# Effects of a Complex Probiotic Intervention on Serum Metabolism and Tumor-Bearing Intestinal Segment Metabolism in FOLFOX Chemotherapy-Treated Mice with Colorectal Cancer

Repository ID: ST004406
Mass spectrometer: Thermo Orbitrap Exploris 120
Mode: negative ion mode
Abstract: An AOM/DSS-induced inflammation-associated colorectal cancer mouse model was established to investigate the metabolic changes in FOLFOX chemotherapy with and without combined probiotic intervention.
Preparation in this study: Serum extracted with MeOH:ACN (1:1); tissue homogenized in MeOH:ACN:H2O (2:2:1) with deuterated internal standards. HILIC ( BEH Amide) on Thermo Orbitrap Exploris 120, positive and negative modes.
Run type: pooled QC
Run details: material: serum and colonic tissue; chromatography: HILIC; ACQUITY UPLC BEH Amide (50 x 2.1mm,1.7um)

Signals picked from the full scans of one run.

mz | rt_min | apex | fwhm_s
483.272 | 0.35 | 4.0e6 | 9
377.235 | 0.35 | 3.4e6 | 9
363.207 | 0.35 | 2.6e6 | 5
339.208 | 0.35 | 2.4e6 | 4
631.470 | 0.36 | 4.6e7 | 3
655.470 | 0.36 | 2.1e7 | 3
771.515 | 0.36 | 1.1e7 | 4
634.488 | 0.36 | 6.2e6 | 3
819.513 | 0.36 | 5.2e6 | 4
817.499 | 0.36 | 4.6e6 | 4
629.453 | 0.36 | 4.4e6 | 4
653.453 | 0.36 | 3.8e6 | 3
658.485 | 0.36 | 3.6e6 | 5
865.499 | 0.36 | 3.3e6 | 4
661.513 | 0.36 | 3.1e6 | 3
241.020 | 0.36 | 2.8e6 | 4
669.425 | 0.36 | 2.2e6 | 3
492.258 | 0.37 | 4.0e7 | 3
516.258 | 0.37 | 3.3e7 | 3
188.034 | 0.37 | 9.0e6 | 6
476.276 | 0.37 | 6.5e6 | 3
520.289 | 0.37 | 5.0e6 | 3
518.274 | 0.37 | 4.3e6 | 3
112.954 | 0.37 | 4.2e6 | 3
116.928 | 0.37 | 3.6e6 | 5
133.991 | 0.37 | 3.3e6 | 5
255.249 | 0.37 | 3.2e6 | 7
220.061 | 0.37 | 3.2e6 | 6
251.015 | 0.39 | 4.4e7 | 3
227.201 | 0.39 | 4.0e7 | 4
347.258 | 0.39 | 1.7e7 | 3
119.976 | 0.39 | 1.5e7 | 6
241.216 | 0.39 | 1.3e7 | 7
223.996 | 0.39 | 1.1e7 | 3
127.998 | 0.39 | 1.1e7 | 3
470.274 | 0.39 | 9.2e6 | 3
345.242 | 0.39 | 8.9e6 | 3
468.258 | 0.39 | 8.6e6 | 3
160.040 | 0.39 | 7.4e6 | 6
188.019 | 0.39 | 5.3e6 | 4
